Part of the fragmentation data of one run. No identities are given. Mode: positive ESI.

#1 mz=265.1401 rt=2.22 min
# large, 10-100%
72.0472,120.0539,166.0639
# small, 0-10%
103.0256,116.0429,121.0569,122.0434

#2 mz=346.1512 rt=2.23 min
# large, 10-100%
114.0278,128.0446,131.0559,144.0404,156.0424,170.0593,198.0564,212.0842,216.0678
# small, 0-10%
98.0303,152.0459,158.0701,171.0645,174.0555,185.0723,199.0611,202.0997,328.1403

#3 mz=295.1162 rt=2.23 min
# large, 10-100%
74.0271,84.0128,91.0234,119.0219,121.0014,136.0504,139.0152,157.0740,194.0613,212.0732
# small, 0-10%
85.0157,86.0655,120.0529,132.0790,137.0525,151.0154,162.0188,277.1434

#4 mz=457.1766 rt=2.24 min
# large, 10-100%
84.0130,96.0140,96.9991,162.0327,164.0483,180.0448,192.0456,193.0486,194.0608,210.0577,212.0732,228.0692
# small, 0-10%
109.0007,126.0294,150.0680,167.0591,211.0614,230.0855

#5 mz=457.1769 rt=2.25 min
# large, 10-100%
84.0127,96.0141,96.9984,126.0292,162.0330,164.0480,180.0446,192.0455,193.0496,210.0584,212.0727,228.0692
# small, 0-10%
108.9998,121.0014,167.0589,176.0498,194.0611,265.1035

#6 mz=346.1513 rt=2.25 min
# large, 10-100%
114.0275,128.0445,131.0563,156.0428,170.0592,198.0568,199.0600,212.0847,216.0693
# small, 0-10%
98.0301,99.0151,144.0407,152.0470,158.0705,171.0636,185.0736,202.0981,328.1386

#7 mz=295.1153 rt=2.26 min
# large, 10-100%
84.0129,119.0085,121.0019,136.0368,162.0187
# small, 0-10%
74.0270,81.0009,137.0354,139.0138,149.0850,151.0153,157.0722,197.0392,197.1111,212.0523,212.0727

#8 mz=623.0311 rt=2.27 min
# large, 10-100%
393.9629,413.9710,415.9680,455.9822,475.9897,477.9842,540.0042,558.0143,623.0318
# small, 0-10%
269.9220,289.9289,331.9422,351.9493,457.9765,541.0051,559.0195

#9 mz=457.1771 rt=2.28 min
# large, 10-100%
84.0134,96.0150,96.9988,126.0293,162.0323,164.0485,167.0597,180.0450,192.0453,193.0508,194.0607,210.0579,211.0611,212.0732,228.0699
# small, 0-10%
109.0001,136.0511,265.1037

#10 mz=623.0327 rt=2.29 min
# large, 10-100%
393.9651,415.9658,455.9832,475.9888,477.9843,540.0032,558.0161,623.0319
# small, 0-10%
289.9310,331.9445,351.9510,353.9458,413.9699,457.9777,478.9835,541.0068

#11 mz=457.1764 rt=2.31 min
# large, 10-100%
84.0123,96.0153,96.9990,126.0283,162.0327,163.0361,164.0487,180.0445,192.0458,193.0486,194.0622,210.0576,211.0597,212.0746,228.0684
# small, 0-10%
167.0595,176.0482,181.0471

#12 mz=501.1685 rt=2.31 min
# large, 10-100%
96.9978,121.0020,126.0292,128.0084,134.0337,140.0098,154.0260,162.0329,164.0491,192.0440,194.0616,206.0259,211.0548,212.0742,213.0762,224.0387,236.0382,254.0499

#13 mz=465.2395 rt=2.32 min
# large, 10-100%
84.0134,154.0994,162.0327,164.0485,166.1008,180.0445,184.1123,192.0460,202.1250,210.0587,220.1368,221.1401,228.0695
# small, 0-10%
96.0141,172.1116,181.0472,211.0593,363.1853

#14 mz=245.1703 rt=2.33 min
# large, 10-100%
84.0124,86.0653,172.0756
# small, 0-10%
69.0342,70.0327,84.0509,84.9959,95.0209,99.0154,114.0644,132.0759,142.0627,143.0502,157.0509,200.0732,228.1064

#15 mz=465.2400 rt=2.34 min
# large, 10-100%
84.0134,96.0142,96.9990,162.0325,164.0469,166.1022,180.0457,184.1124,192.0454,202.1239,210.0564,220.1367,221.1391,228.0696
# small, 0-10%
110.0432,127.0223,363.1824,381.1948

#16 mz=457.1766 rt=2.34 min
# large, 10-100%
84.0122,96.0153,96.9981,126.0284,162.0321,164.0485,167.0584,180.0452,192.0454,193.0493,210.0582,212.0757,213.1043,228.0712,374.0903
# small, 0-10%
197.1134,235.0918,373.1346

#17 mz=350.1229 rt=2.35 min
# large, 10-100%
136.0366,202.0906,220.1015,350.1229
# small, 0-10%
120.0547,137.0339,148.0377,185.0636,221.1077

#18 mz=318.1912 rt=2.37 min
# large, 10-100%
72.0475,114.0643,159.0900
# small, 0-10%
86.0658,102.0622,123.0899,160.0931,173.1078,187.0874

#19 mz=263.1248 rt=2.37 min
# large, 10-100%
103.0254,116.0437,120.0536
# small, 0-10%
70.0311,93.0391,121.0585

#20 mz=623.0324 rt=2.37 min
# large, 10-100%
393.9623,455.9816,475.9894,477.9853,540.0040,558.0154,623.0329
# small, 0-10%
287.9351,289.9306,331.9438,351.9506,413.9700,415.9662,457.9778,478.9849,541.0065

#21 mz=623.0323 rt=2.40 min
# large, 10-100%
393.9630,415.9634,455.9836,475.9900,477.9849,540.0039,558.0164,623.0327
# small, 0-10%
289.9317,331.9451,351.9520,353.9464,395.9603,413.9730,457.9803,478.9877,541.0054

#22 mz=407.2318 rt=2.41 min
# large, 10-100%
86.0653,164.0850,194.0986,196.1138,210.0943,212.1101,230.1213,231.1252,247.0552,258.1180,277.1775,323.1859,324.1887,353.1974,371.2102
# small, 0-10%
168.0802,245.1700,389.2198

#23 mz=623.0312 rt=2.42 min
# large, 10-100%
393.9625,413.9717,415.9663,455.9836,475.9903,477.9850,540.0041,558.0173,623.0320
# small, 0-10%
331.9422,351.9511,457.9786,541.0060

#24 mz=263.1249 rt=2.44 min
# large, 10-100%
103.0255,116.0436,120.0538
# small, 0-10%
93.0393,105.0417,117.0438,121.0572,128.0439,177.0340,191.0857

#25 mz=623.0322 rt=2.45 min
# large, 10-100%
393.9622,413.9689,415.9669,455.9829,475.9903,477.9851,540.0031,558.0145,623.0301
# small, 0-10%
331.9429,351.9517,353.9473,457.9775,478.9868,541.0055

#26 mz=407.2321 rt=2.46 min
# large, 10-100%
86.0650,164.0851,194.0981,196.1137,210.0945,212.1101,230.1220,231.1257,323.1855,324.1891,353.1974,371.2097
# small, 0-10%
96.0148,128.0809,168.0806,245.1701,258.1192,389.2206

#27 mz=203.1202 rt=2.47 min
# large, 10-100%
84.0128,98.0298,99.0149,118.0376
# small, 0-10%
79.0215,88.0442,91.0235,93.0365,97.9587,102.0267,105.0410,117.0271,119.0607,121.0110,129.0439,144.0201,145.9907,176.9618

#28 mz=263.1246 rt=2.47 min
# large, 10-100%
103.0254,105.0421,116.0429,120.0540,177.0336
# small, 0-10%
70.0315,121.0571,122.0437,133.0388,159.0206

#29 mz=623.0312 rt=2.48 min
# large, 10-100%
331.9434,393.9630,455.9829,475.9895,477.9854,540.0029,558.0153,623.0319
# small, 0-10%
289.9307,351.9474,413.9697,415.9651,457.9794,478.9859,541.0051

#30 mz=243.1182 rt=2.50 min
# large, 10-100%
84.0130,86.0652,119.0574,132.0767,197.1096
# small, 0-10%
69.0388,83.0194,91.0260,105.0429,121.0364,123.0549,128.9618,135.0532,164.0713,165.0239,170.0962,179.0849,227.0679

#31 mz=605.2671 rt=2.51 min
# large, 10-100%
162.0332,174.0894,178.1019,192.0454,193.0472,213.1054,215.1206,230.1215,236.0390,357.1711,358.1827,360.1688,387.1822,388.1875,407.2213,468.1940,549.2391,551.2309

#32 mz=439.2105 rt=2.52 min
# large, 10-100%
120.0543,198.0944,395.1829,421.2021,439.2107
# small, 0-10%
84.0128,86.0648,110.0414,116.0437,126.0273,128.0462,129.0779,166.0636,178.0660,182.0625,207.0918,278.1374,422.2074

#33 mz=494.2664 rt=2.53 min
# large, 10-100%
86.0658,162.0340,164.0869,192.0468,196.1141,210.0581,212.1102,216.1053,230.1218,231.1248,248.1337,265.1399,293.1362,295.1512,297.1334,313.1610,410.2210,411.2261

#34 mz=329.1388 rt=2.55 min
# large, 10-100%
91.0233,119.0219,136.0508
# small, 0-10%
70.0324,120.0532,137.0550,169.1116,229.1378

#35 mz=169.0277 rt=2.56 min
# large, 10-100%
84.9283,109.0002,169.0272
# small, 0-10%
68.9639,110.0034,111.0166,136.9977,140.0230,142.0482

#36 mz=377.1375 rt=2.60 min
# large, 10-100%
172.0654,216.0587,243.0720,244.0753,377.1370
# small, 0-10%
173.0691,198.0469,200.0626,359.1261

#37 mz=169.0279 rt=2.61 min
# large, 10-100%
81.0382,84.9277,109.0003,123.0921,169.0264
# small, 0-10%
68.9628,77.0078,79.0216,95.0556,102.9431,105.0418,110.9484,121.0566,140.9971,142.0409,166.0025

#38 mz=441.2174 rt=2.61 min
# large, 10-100%
86.0649,120.0536,164.0846,196.1140,212.1102,230.1218,231.1258,244.0814,357.1714,358.1748,387.1829,405.1950
# small, 0-10%
96.0147,194.0975,198.0725,279.1570,292.1052,311.1654

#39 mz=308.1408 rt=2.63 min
# large, 10-100%
81.0379,85.0337,91.0249,105.0418,107.0572,109.0735,120.0544,123.0901,133.0758,151.0883,169.0997
# small, 0-10%
71.0155,93.0392,104.9722,109.0367,122.0016,123.0535,139.0855

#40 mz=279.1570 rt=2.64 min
# large, 10-100%
120.0537,157.0435,203.0501
# small, 0-10%
93.0400,97.9936,103.0257,105.0420,121.0570,131.0574,144.0422,145.0761,159.0925,175.0541,177.0342,187.0906,215.0881,250.1060,279.1551

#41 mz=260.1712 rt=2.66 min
# large, 10-100%
84.9973,144.0786,201.0932
# small, 0-10%
71.0527,85.9996,120.0541,161.0726,185.0788,202.0968,260.1701

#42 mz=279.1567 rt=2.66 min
# large, 10-100%
86.0654,120.0539,166.0637
# small, 0-10%
69.0359,279.1581

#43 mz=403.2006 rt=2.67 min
# large, 10-100%
84.0125,86.0655,96.0139,96.9989,97.9930,115.0844,126.0285,127.0241,162.0317,164.0480,180.0442,192.0459,193.0410,210.0586,228.0687,241.0663,259.0763,261.0953

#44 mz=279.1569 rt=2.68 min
# large, 10-100%
86.0654,120.0542,166.0638
# small, 0-10%
69.0361,84.0133,87.0678,103.0251,121.0562

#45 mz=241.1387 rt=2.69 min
# large, 10-100%
81.0382,85.9932,97.9949,109.0712,115.0220,124.0192,127.0846,149.0720
# small, 0-10%
67.0178,71.0153,79.0253,91.0236,102.0606,116.0250,125.9977,155.0578,179.0810,196.0847

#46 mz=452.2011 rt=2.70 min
# large, 10-100%
86.0653,99.0257,120.0533,127.0230,129.0750,145.0364,153.0418,161.0451,180.0467,181.0410,185.0769,199.0530,213.1065,256.0777,276.0844,406.1682,449.1970,450.2004

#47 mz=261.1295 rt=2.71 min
# large, 10-100%
81.9970,100.0105,102.0624,109.9957,114.0275,124.0130,128.0084,142.0253
# small, 0-10%
84.0135,86.0293,96.0159,99.0141,115.0097,129.0124,143.0090,143.0299,146.0207,160.0380

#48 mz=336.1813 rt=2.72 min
# large, 10-100%
163.0643,318.1701,319.1732,336.1817
# small, 0-10%
110.0558,121.0496,135.0662,137.0460,139.0619,152.0713,164.0683,179.0606,181.0759

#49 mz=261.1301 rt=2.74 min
# large, 10-100%
81.9973,84.9973,100.0106,102.0627,109.9951,124.0124,128.0080,142.0259,160.0370,201.0936
# small, 0-10%
70.0313,86.0292,97.9953,98.0314,99.0145,115.0144,144.0770,148.9899

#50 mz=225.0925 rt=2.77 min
# large, 10-100%
120.0549,225.0923
# small, 0-10%
93.0412,107.0546,121.0423,133.9973,138.0005,140.0212,158.9684,167.0094,167.0383,172.0555

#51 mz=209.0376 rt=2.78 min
# large, 10-100%
80.0174,92.0187,93.0255,93.9986,94.0346,95.0286,97.9945,108.0155,120.0169,120.0538,121.0236,124.0137,149.0233,164.0112,191.0262
# small, 0-10%
95.0014,105.9981,122.0331

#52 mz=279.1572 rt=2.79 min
# large, 10-100%
86.0653,103.0254,120.0538
# small, 0-10%
121.0577,166.0638

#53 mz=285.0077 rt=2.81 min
# large, 10-100%
92.0192,108.0161,129.9909,155.9884
# small, 0-10%
65.0048,93.0225,109.0196,110.0323,131.9885,156.9909

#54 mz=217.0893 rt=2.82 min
# large, 10-100%
83.0176,101.0305,111.0158,113.0325,127.0499,155.0471,173.0592
# small, 0-10%
99.0151,137.0352,156.0514,217.0891

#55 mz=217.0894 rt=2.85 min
# large, 10-100%
83.0180,84.0126,98.0303,99.0146,111.0158,113.0313,117.0274,127.0490,155.0468,157.0553,173.0591
# small, 0-10%
84.9972,91.0220,101.0297,116.0779,130.0395,156.0507,217.0909

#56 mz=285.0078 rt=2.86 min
# large, 10-100%
92.0192,108.0161,155.9881
# small, 0-10%
65.0047,84.0118,91.0245,93.0399,97.9954,99.0155,110.0332,129.9890,137.0104,147.0568,156.9906,157.0790,166.0269,175.0934,283.1379

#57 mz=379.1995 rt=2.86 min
# large, 10-100%
84.0123,96.0145,96.9984,99.0146,126.0280,162.0332,164.0486,180.0459,187.1238,192.0448,194.0633,210.0581,242.0856,260.0977,343.1775,344.1779,361.1857,379.2010

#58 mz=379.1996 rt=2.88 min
# large, 10-100%
86.0661,96.9988,99.0139,120.0541,126.0306,136.0518,140.0443,162.0332,164.0502,186.0583,192.0440,194.0666,210.0558,242.0862,260.0993,343.1797,361.1901,379.1973

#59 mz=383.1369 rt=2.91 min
# large, 10-100%
74.0267,84.0127,97.9935,98.0284,99.0161,100.0097,112.0116,120.0541,126.0281,128.0073,140.0107,151.0157,160.0385,172.0386,185.0778,206.0378,212.0728
# small, 0-10%
156.0524

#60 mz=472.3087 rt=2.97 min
# large, 10-100%
86.0653,131.0922,132.0761,182.1082,183.0920,200.1205,208.0781,214.1371,225.1066,231.1534,242.1339,243.1358,341.2080
# small, 0-10%
72.0476,87.0690,120.0541,152.0840,215.1209

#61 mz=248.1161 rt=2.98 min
# large, 10-100%
88.9744,109.0727,159.0615,160.0647,161.0767
# small, 0-10%
67.0193,69.0369,75.9886,86.9966,87.9910,97.0716,99.0512,104.9717,105.0405,107.0577,119.9852,122.0015,127.0853

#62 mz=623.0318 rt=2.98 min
# large, 10-100%
393.9632,455.9810,475.9888,477.9844,540.0043,558.0153,623.0317
# small, 0-10%
289.9297,290.9148,331.9427,351.9508,413.9688,415.9635,457.9783,541.0077

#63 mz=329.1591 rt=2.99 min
# large, 10-100%
84.0119,86.0664,96.0153,96.9983,108.9994,130.0388,146.0364,147.0540,151.0510,159.0937,164.0478,169.1102,180.0418,183.0985,192.0460,210.0574,228.0705,327.1659

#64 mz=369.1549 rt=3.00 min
# large, 10-100%
178.0254,268.0648,269.0694,369.1538
# small, 0-10%
120.0547,164.0073,166.0246,185.0221,224.0343,232.0441,240.0704,250.0532,367.1578,367.2039

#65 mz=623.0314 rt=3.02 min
# large, 10-100%
393.9629,413.9707,415.9638,455.9842,475.9898,477.9854,540.0031,558.0132,623.0320
# small, 0-10%
289.9305,331.9445,351.9473,353.9449,457.9797,541.0033

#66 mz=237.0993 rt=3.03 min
# large, 10-100%
69.0363,105.0427,109.0729,130.9765,169.0358,235.1390
# small, 0-10%
67.0213,79.0213,91.0235,93.0398,106.9826,107.0581,111.0166,113.0120,119.0589,143.0634,159.0623,161.0755

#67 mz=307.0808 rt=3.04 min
# large, 10-100%
110.9919,159.0612,169.0392
# small, 0-10%
97.9944,107.0198,149.0115,151.0149,170.0428

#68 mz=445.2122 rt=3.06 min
# large, 10-100%
254.0863,272.0990,273.1017
# small, 0-10%
84.0131,86.0644,110.0315,162.0327,182.0608,192.0465,210.0589,236.0762,445.2125

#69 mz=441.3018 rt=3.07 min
# large, 10-100%
86.0651,116.0441,185.1448,213.1412,229.1376,254.0883,272.0988
# small, 0-10%
110.0311,120.0534,154.0642,183.1277,186.1474,225.0694,236.0753,268.1176,273.1034,305.1126,409.1938

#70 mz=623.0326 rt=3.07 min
# large, 10-100%
393.9640,413.9675,455.9821,475.9886,477.9858,540.0029,558.0144,623.0311
# small, 0-10%
289.9304,331.9421,351.9499,415.9662,457.9782,541.0076

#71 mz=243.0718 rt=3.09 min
# large, 10-100%
145.0519,170.0497,172.0654,173.0679,198.0471,200.0634,216.0590,243.0715
# small, 0-10%
103.0258,118.0380,130.0393,157.0397,199.0507,217.0627

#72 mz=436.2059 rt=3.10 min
# large, 10-100%
127.0855,130.0244,143.0633,143.9874,159.0614,160.0636,161.0764,161.9991,179.0269,202.1069,233.0415,287.1300,359.1517
# small, 0-10%
115.9901,129.0388,186.1119,187.0931,361.1691

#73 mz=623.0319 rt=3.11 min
# large, 10-100%
393.9607,413.9698,415.9667,455.9830,475.9892,477.9839,540.0039,558.0137,623.0319
# small, 0-10%
289.9327,291.9268,329.9480,331.9430,351.9487,457.9770,478.9778,541.0065

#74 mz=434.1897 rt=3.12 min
# large, 10-100%
127.0856,159.0610,160.0642,161.9994,179.0277,202.1072,287.1289
# small, 0-10%
75.9890,99.0516,109.0729,115.9890,130.0240,143.9877,161.0568,184.0950,233.0421,288.1320,359.1537

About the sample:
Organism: Amanita muscaria subsp. flavivolvata
Acquired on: impact HD
Extract: methanol
Setting: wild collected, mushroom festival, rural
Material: mushroom fruiting body tissue
Project: Mount Pisgah Mushrooms 2019 Samples
